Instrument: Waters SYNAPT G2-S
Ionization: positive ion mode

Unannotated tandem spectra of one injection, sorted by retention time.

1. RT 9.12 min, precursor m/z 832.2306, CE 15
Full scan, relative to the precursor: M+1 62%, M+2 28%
355.067 100
281.047 100
282.049 31
415.032 25
221.082 24
267.001 24
356.071 24
266.992 21
326.960 17
207.028 17
356.062 16
73.047 16
503.102 15
832.224 14
357.062 11
430.084 11
339.932 10
147.062 10
299.058 10
355.829 9
400.982 9
222.082 9
341.007 9
429.080 9
283.046 8
221.077 7
196.150 7
762.885 7

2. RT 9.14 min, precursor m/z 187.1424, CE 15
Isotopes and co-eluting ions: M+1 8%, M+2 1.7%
144.077 100
59.977 70
86.980 57
158.119 55
170.137 52
106.980 51
187.144 49
107.084 48
142.964 48
145.073 48
180.124 48
172.851 45
79.054 36
78.982 33
131.071 33
169.130 33
114.059 32
141.963 30
52.063 30
97.855 30
99.996 30
137.844 28
154.963 26
172.039 25
141.968 25
81.881 22
123.024 22
125.113 22

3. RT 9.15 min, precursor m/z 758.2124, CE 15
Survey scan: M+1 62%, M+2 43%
341.013 100
281.048 81
326.965 37
221.079 34
282.048 28
503.110 27
207.032 25
655.525 24
557.305 24
429.087 23
505.101 22
342.010 20
355.067 20
336.199 18
504.100 17
638.931 17
415.033 17
73.046 17
394.792 16
365.736 16
530.511 15
415.022 15
633.289 15
281.039 15
172.851 14
334.827 14
431.085 14
465.815 14

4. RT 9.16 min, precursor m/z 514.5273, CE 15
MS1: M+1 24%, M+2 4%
514.527 100
422.464 71
240.265 45
514.534 45
107.114 25
423.470 25
460.248 16
157.047 14
293.708 13
465.172 12
468.366 12
226.252 11
159.844 11
262.712 10
474.175 10
476.583 10
348.143 10
302.113 9
165.847 9
241.261 9
91.954 9
509.814 9
244.137 9
261.994 9
282.025 9
388.818 9
465.001 9
109.962 8

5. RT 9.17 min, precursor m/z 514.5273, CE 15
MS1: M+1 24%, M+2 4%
422.467 100
514.523 91
514.534 48
423.468 42
240.264 38
240.268 18
347.146 14
475.246 11
388.160 11
143.095 10
419.988 8
236.101 7
177.188 7
443.160 7
155.086 6
175.102 6
191.155 6
91.055 6
121.100 6
373.076 6
439.231 6
391.047 6
88.062 5
375.163 5
398.188 5
423.144 5
226.245 5
447.300 5

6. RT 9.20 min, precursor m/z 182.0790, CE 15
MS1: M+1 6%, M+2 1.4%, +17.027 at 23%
138.948 100
127.616 63
95.083 61
54.234 54

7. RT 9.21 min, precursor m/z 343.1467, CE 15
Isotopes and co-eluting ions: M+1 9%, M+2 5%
188.087 100
325.140 33
163.075 32
178.104 29
206.098 24
107.085 23
238.254 22
161.098 21
265.912 21
160.089 18
188.108 17
240.231 17
91.050 17
206.092 16
240.224 16
117.071 14
187.089 14
223.820 14
123.044 13
91.054 13
242.920 12
207.104 12
150.091 11
329.172 11
225.119 10
248.924 10
280.184 10
210.036 10

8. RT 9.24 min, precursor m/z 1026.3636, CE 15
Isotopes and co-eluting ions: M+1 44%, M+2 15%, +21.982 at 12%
1020.354 100
513.364 92
1026.361 89
330.054 36
599.341 32
417.305 26
1021.364 24
617.346 24
434.047 22
514.377 19
434.035 18
330.062 14
964.595 13
1022.363 12
858.755 10
497.032 10
417.314 9
599.331 9
905.136 8
674.427 8
514.365 8
443.332 8
906.476 8
1022.340 8
319.896 8
589.555 8
569.087 7
502.553 7

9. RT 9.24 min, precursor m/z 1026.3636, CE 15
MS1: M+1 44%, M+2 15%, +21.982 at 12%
1026.362 100
513.364 85
330.055 32
599.339 30
417.310 28
514.369 27
617.345 22
434.041 21
600.343 18
312.044 14
298.987 12
418.309 10
515.359 9
407.320 8
330.066 8
261.119 8
617.359 7
417.300 7
451.434 7
515.378 7
887.133 6
435.043 6
864.478 5
318.051 5
596.397 5
876.038 4
877.904 4
406.328 4

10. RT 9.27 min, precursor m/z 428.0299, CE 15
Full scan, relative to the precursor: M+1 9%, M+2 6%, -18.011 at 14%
136.061 100
314.109 34
249.120 32
150.051 29
140.011 21
410.185 21
345.907 19
133.063 18
189.094 18
351.991 18
274.120 17
239.258 17
414.164 17
241.122 16
302.890 14
392.188 14
214.100 14
396.106 14
202.052 14
134.095 13
291.148 12
220.148 11
299.143 11
129.089 11
189.054 11
272.152 11
290.165 10
130.086 10

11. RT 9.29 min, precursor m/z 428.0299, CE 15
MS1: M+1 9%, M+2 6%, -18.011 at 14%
136.060 100
232.095 36
249.121 29
204.101 25
306.118 24
277.118 22
115.050 20
305.049 20
228.112 19
137.065 16
412.318 16
135.112 15
313.139 15
176.996 15
235.144 14
292.154 14
179.073 13
309.269 13
395.169 13
190.084 12
193.119 12
182.074 11
292.056 11
201.109 11
251.104 11
338.060 11
176.069 10
198.913 10

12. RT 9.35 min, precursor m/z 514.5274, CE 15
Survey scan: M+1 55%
514.525 100
422.469 45
240.267 18
423.464 10
277.199 10
423.474 9
397.828 8
195.973 6
268.296 5
267.163 5
293.975 5
423.179 5
312.021 5
364.387 4
268.006 4
323.185 4
432.178 4
431.994 4
499.170 4
502.520 4
458.253 4
485.252 4
314.865 4
285.139 4
332.772 4
226.248 4
241.273 4
330.119 4

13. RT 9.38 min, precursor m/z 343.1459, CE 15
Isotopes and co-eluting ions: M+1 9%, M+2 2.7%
343.146 100
188.088 61
205.114 55
199.109 43
119.080 41
115.093 34
187.102 33
226.106 32
216.917 26
255.118 23
325.142 23
191.069 22
243.022 22
206.097 19
187.083 19
295.119 18
240.228 17
241.235 16
153.127 16
181.051 15
264.981 15
109.074 14
135.104 14
217.109 14
253.075 13
134.096 13
178.102 13
239.069 13

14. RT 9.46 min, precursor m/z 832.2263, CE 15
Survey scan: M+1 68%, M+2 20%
355.064 100
281.046 55
356.067 49
221.082 41
207.030 24
355.074 24
832.232 23
357.065 20
809.870 17
400.981 16
73.046 16
818.427 16
623.258 14
223.081 13
222.085 13
341.009 13
282.047 12
528.932 11
234.250 11
341.019 11
817.834 10
208.034 9
209.023 9
266.995 9
503.093 8
417.119 8
733.924 8
342.315 7

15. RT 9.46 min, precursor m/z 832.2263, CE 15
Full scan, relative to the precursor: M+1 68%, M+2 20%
355.066 100
281.048 52
832.221 37
221.083 32
266.999 25
147.067 15
356.064 15
341.014 15
222.080 12
283.043 12
503.101 12
282.047 10
681.888 9
207.034 8
549.311 8
787.452 8
356.073 8
207.026 7
478.964 7
431.082 7
326.958 6
429.084 6
503.088 6
240.095 6
357.065 6
579.115 6
297.158 5
813.474 5

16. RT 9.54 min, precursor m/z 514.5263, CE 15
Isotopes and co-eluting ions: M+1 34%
514.527 100
422.468 67
240.264 21
423.471 14
440.996 10
200.134 7
424.478 6
293.148 6
423.459 6
498.348 6
360.156 6
241.270 5
340.083 5
180.914 5
367.657 5
491.340 5
332.145 5
359.266 5
175.072 5
316.109 5
309.167 5
454.935 4
109.097 4
136.059 4
282.315 4
451.689 4
376.053 4
439.818 4

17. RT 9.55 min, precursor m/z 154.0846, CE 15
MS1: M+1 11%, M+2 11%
154.083 100
93.891 92
105.145 81
110.073 78
98.086 67
96.920 65
97.077 58
149.995 48
58.017 40
56.043 38
73.075 38
60.966 31
98.058 31
110.068 26

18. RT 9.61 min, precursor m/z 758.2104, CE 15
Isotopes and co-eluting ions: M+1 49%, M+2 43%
281.048 100
341.015 55
147.063 39
282.047 28
355.067 28
429.079 27
415.037 23
207.031 13
356.069 13
503.099 12
221.082 12
342.017 11
758.212 10
606.597 10
177.111 9
504.096 9
581.271 9
431.079 9
148.063 9
272.799 8
415.027 8
434.213 8
571.155 8
208.032 8
207.023 7
229.228 7
685.077 7
574.153 7

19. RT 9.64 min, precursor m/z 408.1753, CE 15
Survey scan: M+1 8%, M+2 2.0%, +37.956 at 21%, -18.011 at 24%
180.100 100
163.075 91
135.078 86
253.115 53
208.093 45
223.107 40
119.085 37
131.911 36
240.072 36
343.122 32
160.101 29
190.084 28
181.102 27
336.910 26
361.140 25
242.919 24
285.086 24
370.155 24
342.249 23
89.056 20
373.129 20
328.118 20
351.231 20
191.065 19
91.051 19
182.027 19
263.156 19
359.120 18

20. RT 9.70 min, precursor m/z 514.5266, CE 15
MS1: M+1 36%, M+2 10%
514.528 100
422.468 28
240.265 18
422.460 9
466.671 9
357.959 7
242.112 7
423.466 7
466.692 5
241.263 5
117.069 5
254.132 5
294.128 4
226.244 4
148.118 4
102.052 4
177.115 4
201.103 4
396.388 4
351.660 4
173.136 3
322.079 3
156.961 3
423.684 3
507.922 3
255.133 3
496.204 3
114.003 3

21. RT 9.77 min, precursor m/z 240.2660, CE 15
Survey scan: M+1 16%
240.264 100
88.053 20
163.948 20
108.913 18
163.049 18
170.828 15
131.058 15
183.990 15
167.952 15
138.102 14
141.177 14
119.068 14
145.835 13
153.062 13
222.863 13
205.097 12
205.130 12
225.071 11
196.094 11
197.122 11
228.112 11
110.079 10
72.103 10
140.082 10
180.132 10
66.042 10
201.790 9
62.918 9

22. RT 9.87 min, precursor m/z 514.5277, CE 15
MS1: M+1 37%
514.526 100
422.466 41
423.468 21
240.266 17
130.063 13
422.476 11
187.143 10
309.271 10
344.123 10
263.773 10
396.188 10
422.423 10
346.282 9
410.269 9
464.163 9
336.821 9
137.116 8
91.052 8
496.206 8
271.111 7
288.156 7
145.063 6
435.801 6
404.104 6
254.092 6
241.262 6
402.254 6
432.741 6

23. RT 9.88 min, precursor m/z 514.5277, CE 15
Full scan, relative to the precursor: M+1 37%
514.528 100
422.465 37
240.267 20
423.471 17
137.058 11
282.103 9
403.232 5
480.240 5
450.155 5
382.118 5
452.417 5
315.129 5
417.153 5
424.474 4
464.175 4
353.189 4
160.118 4
182.071 4
316.224 4
433.032 4
338.043 3
425.087 3
161.059 3
91.106 3
199.039 3
433.176 3
285.146 3
413.098 3

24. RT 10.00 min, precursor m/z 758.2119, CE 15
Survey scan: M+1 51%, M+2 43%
281.043 100
281.050 92
147.064 66
355.066 56
207.032 55
282.050 55
341.015 49
221.081 38
758.208 34
326.960 29
222.084 28
66.018 26
208.030 26
342.009 26
415.030 25
431.075 25
221.085 24
504.103 23
676.795 23
400.980 22
343.008 19
430.087 17
366.116 16
672.504 15
283.043 15
429.089 14
328.958 14
657.140 14

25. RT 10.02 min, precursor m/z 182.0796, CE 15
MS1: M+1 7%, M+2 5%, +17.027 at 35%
166.032 100
121.079 80
144.837 71
176.792 71
91.909 65
107.996 65
164.977 63
133.108 53
108.079 45
106.062 43
109.093 36
170.105 31
60.975 29
168.041 29

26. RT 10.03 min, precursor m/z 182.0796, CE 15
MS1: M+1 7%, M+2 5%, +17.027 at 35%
98.060 100
106.062 98
126.092 89
125.972 83
119.058 62
137.043 60
81.018 51
84.082 47
108.055 45
124.968 43
180.138 43
154.981 36

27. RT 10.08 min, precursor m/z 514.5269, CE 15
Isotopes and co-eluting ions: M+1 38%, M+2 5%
514.527 100
422.465 68
240.266 37
422.473 25
187.140 21
345.131 18
423.467 17
304.931 15
83.086 15
241.267 15
462.927 14
228.095 14
409.882 12
325.125 12
330.133 12
78.882 12
505.704 12
226.251 11
338.355 11
351.668 10
221.990 10
264.983 10
438.455 9
173.126 9
286.302 9
224.738 8
349.166 8
109.921 8

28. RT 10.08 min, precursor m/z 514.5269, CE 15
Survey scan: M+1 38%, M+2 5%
514.526 100
422.466 54
240.263 35
423.466 30
422.477 24
187.142 15
458.433 13
187.137 11
279.160 11
173.129 10
240.274 7
385.998 7
479.202 7
188.151 6
144.080 6
158.056 6
405.129 6
500.946 6
241.273 6
110.095 5
499.314 5
146.089 5
343.157 5
62.887 5
81.070 5
215.099 5
262.213 5
295.112 5

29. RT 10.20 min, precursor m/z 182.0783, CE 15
123.038 100
99.069 90
98.058 84
154.085 63
154.193 63
158.023 57
93.059 49
98.062 40
150.035 36
72.090 35
56.925 31

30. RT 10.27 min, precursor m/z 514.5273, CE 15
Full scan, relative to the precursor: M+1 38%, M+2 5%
514.528 100
422.464 39
423.474 12
488.694 11
106.135 9
414.856 8
198.948 7
386.145 7
240.265 6
449.069 6
259.166 5
212.240 5
235.100 5
298.064 5
400.217 5
371.259 5
403.150 5
296.701 5
321.162 5
336.082 5
80.107 5
241.259 5
335.147 5
457.110 5
458.180 5
240.768 4
455.173 4
192.062 4

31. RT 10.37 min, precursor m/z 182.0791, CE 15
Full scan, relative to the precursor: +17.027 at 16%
136.048 100
167.045 88
67.072 72
108.903 70
149.911 69
89.895 64
81.069 58
62.977 55
70.060 50
119.849 48
163.075 47
155.197 41
58.004 37
103.865 36
106.065 34
168.953 33
102.916 31
79.884 28
78.872 26
78.032 25
136.011 25
111.089 23
135.162 23

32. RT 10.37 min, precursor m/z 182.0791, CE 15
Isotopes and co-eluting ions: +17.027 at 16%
95.049 100
139.049 99
169.083 96
139.054 73
83.083 71
77.029 68
98.061 54
154.082 50

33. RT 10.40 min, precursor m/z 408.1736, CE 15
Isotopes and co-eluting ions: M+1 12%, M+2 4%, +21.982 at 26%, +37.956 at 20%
180.100 100
208.092 59
101.963 43
109.105 38
236.088 34
135.077 33
190.082 33
253.737 32
317.069 31
253.119 30
95.085 23
292.095 23
119.084 21
356.114 21
132.011 20
121.063 20
152.108 20
373.129 20
93.067 20
209.095 20
124.113 18
78.984 17
333.146 16
394.862 16
163.079 16
162.087 15
288.115 15
356.068 15

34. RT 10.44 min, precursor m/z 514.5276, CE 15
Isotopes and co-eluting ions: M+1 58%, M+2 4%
514.530 100
422.464 57
187.140 26
423.474 24
394.174 23
431.170 19
240.264 19
350.679 18
371.152 16
487.494 15
401.965 12
454.177 11
184.843 11
482.894 11
68.976 10
116.030 9
335.812 9
201.974 9
440.124 9
462.987 9
118.939 9
227.049 8
386.887 8
349.767 8
463.678 8
489.213 8
143.864 8
318.301 8

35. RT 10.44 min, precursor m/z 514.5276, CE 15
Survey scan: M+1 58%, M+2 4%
514.528 100
240.270 34
422.465 34
423.471 20
240.261 20
187.142 15
155.825 14
277.155 10
127.022 9
313.140 8
270.151 8
257.051 8
235.791 8
377.110 8
197.028 7
226.250 7
286.140 7
419.164 7
229.121 7
362.118 6
110.059 6
164.108 6
181.045 6
465.137 6
384.424 5
507.745 5
152.099 5
173.127 5

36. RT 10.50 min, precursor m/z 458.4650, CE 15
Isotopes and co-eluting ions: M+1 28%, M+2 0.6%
458.470 100
366.405 84
458.461 66
307.128 17
367.407 16
208.958 15
198.220 14
124.163 13
213.240 13
429.265 12
244.098 12
192.099 12
112.102 11
399.158 11
212.234 11
109.094 11
143.910 11
279.130 11
361.713 11
289.087 10
306.288 10
343.112 10
450.914 10
371.215 10
189.084 10
333.321 9
413.159 9
151.059 9

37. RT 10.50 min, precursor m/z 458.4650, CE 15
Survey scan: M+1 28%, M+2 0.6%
366.406 100
458.468 69
212.236 29
203.848 18
176.069 17
307.131 17
175.113 16
367.411 16
121.064 14
370.929 14
396.009 12
367.402 11
325.782 11
333.118 11
341.923 10
441.168 10
209.181 10
366.106 10
234.109 10
119.085 9
279.134 9
278.153 9
129.069 9
186.098 9
144.960 8
218.178 8
242.047 7
339.176 7

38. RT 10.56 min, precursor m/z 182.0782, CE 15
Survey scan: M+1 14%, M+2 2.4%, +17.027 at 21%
147.027 100
140.071 83
82.073 81
82.119 75
137.106 56
74.962 47
141.107 46
89.930 42
143.088 38
106.065 29
107.930 29

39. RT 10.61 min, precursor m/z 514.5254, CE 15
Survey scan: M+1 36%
514.527 100
422.468 35
240.267 23
106.062 18
73.950 18
422.461 15
307.266 14
260.133 13
423.464 9
456.185 9
100.861 9
423.476 9
60.065 9
275.007 8
331.368 8
333.144 8
425.919 8
455.138 8
498.057 7
375.371 7
437.126 7
466.682 7
313.924 7
216.106 7
291.961 7
360.107 7
511.798 7
338.087 6

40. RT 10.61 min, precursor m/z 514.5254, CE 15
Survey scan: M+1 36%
514.526 100
422.466 55
240.266 34
423.473 28
430.288 17
423.460 13
393.661 13
511.835 12
477.437 12
65.886 11
212.232 11
201.087 11
382.963 10
91.052 9
226.252 8
299.122 8
348.151 8
496.132 8
416.175 8
333.150 8
485.860 8
222.073 8
343.093 7
373.166 7
241.266 6
440.706 6
383.117 6
335.165 6

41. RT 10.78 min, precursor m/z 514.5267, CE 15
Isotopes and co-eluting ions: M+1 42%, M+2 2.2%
514.524 100
422.467 66
240.261 28
423.472 26
511.862 19
240.269 16
241.275 15
146.095 13
351.123 13
488.659 12
403.169 12
274.160 12
372.732 11
377.012 11
400.149 10
232.152 10
322.806 9
378.165 9
339.180 9
483.271 9
442.775 8
87.917 8
104.949 8
121.098 8
235.026 8
309.984 7
441.299 7
136.856 7

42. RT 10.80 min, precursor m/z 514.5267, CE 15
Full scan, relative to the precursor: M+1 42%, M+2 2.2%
514.528 100
422.467 61
240.266 33
241.264 12
427.172 11
497.303 9
200.034 9
423.469 8
89.059 7
201.087 6
326.150 6
333.153 6
357.106 6
456.156 6
298.101 6
422.415 5
426.214 5
306.241 5
365.113 5
326.962 5
399.143 5
474.708 5
91.051 5
269.295 4
296.946 4
474.148 4
500.267 4
247.037 4

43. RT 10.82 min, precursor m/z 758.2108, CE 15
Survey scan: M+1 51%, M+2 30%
281.049 100
341.015 41
221.083 23
326.960 21
342.016 19
503.097 19
415.031 19
716.049 16
266.998 14
758.215 14
283.049 14
705.981 13
149.043 13
504.106 13
147.067 11
501.275 11
268.995 10
324.983 10
327.956 9
153.111 9
283.056 9
473.864 9
156.135 9
740.839 9
503.107 8
309.317 8
638.237 8
326.983 8

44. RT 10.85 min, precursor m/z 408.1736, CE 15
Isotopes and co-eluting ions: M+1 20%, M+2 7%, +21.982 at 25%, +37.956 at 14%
208.092 100
135.079 94
253.115 82
327.355 49
189.098 44
105.069 43
197.128 41
152.103 40
180.098 40
115.054 36
144.078 32
187.041 32
164.076 28
91.054 26
58.064 26
316.302 25
208.098 25
180.102 25
166.088 24
137.098 23
107.046 22
162.090 21
218.080 20
255.134 19
134.092 19
162.096 19
286.066 19
374.146 18

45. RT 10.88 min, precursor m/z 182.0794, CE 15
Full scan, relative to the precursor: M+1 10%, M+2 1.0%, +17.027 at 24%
72.973 100
122.034 75
84.087 66
127.093 62
68.014 60
140.117 60
141.862 56
106.063 55
156.841 49
142.885 44
63.968 34
82.997 30
105.066 30
128.024 29
58.006 27
102.998 27
126.092 27
105.008 26
152.061 21
136.057 19
120.918 18

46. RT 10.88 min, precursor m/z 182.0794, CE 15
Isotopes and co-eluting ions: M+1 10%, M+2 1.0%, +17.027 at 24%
154.086 100
138.950 89
168.045 59
55.051 42
153.032 31
129.881 18
91.052 17

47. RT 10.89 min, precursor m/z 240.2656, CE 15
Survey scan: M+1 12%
180.996 100
136.973 95
201.110 95
139.087 82
138.950 75
98.975 73
158.001 60
213.037 53
129.069 51
175.806 51
125.013 47
139.162 44
184.200 44
177.001 42
150.063 40
109.072 36
240.267 30
122.026 29
150.036 29
199.095 27

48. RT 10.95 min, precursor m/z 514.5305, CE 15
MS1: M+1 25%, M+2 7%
514.530 100
422.470 38
422.460 25
240.267 24
475.205 14
241.270 13
491.672 13
227.127 11
80.924 10
423.472 10
189.091 10
437.144 9
182.080 9
254.115 8
504.484 8
351.155 7
345.025 7
457.707 7
466.829 7
468.322 7
298.237 7
436.139 6
345.286 6
396.121 6
212.231 6
466.187 6
489.529 6
269.101 6

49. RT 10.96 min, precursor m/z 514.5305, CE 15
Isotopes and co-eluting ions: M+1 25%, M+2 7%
514.529 100
422.462 23
240.267 22
422.472 16
392.168 12
253.125 11
316.110 9
241.093 8
423.476 8
91.055 7
219.808 7
461.699 7
457.174 6
248.882 6
185.180 5
418.156 5
428.161 5
283.259 5
481.193 5
191.090 5
281.967 5
457.832 5
302.088 5
457.135 4
464.135 4
481.839 4
436.162 4
458.319 4

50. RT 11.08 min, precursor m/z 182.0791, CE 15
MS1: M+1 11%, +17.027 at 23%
137.073 100
131.046 84
143.017 82
84.080 71
69.070 62
93.055 49
154.088 49
165.137 47
137.106 44
168.045 40
133.013 38
164.043 38
77.035 31

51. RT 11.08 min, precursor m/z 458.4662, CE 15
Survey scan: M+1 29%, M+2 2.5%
458.470 100
212.232 68
367.406 49
366.404 46
213.238 34
217.084 31
234.114 30
307.119 30
350.165 30
390.336 28
212.228 25
216.098 24
366.388 22
91.054 21
223.039 20
226.120 20
408.132 19
262.103 19
199.225 19
383.340 18
428.108 18
184.043 18
395.245 18
165.087 17
167.098 17
386.099 17
242.925 17
305.985 16
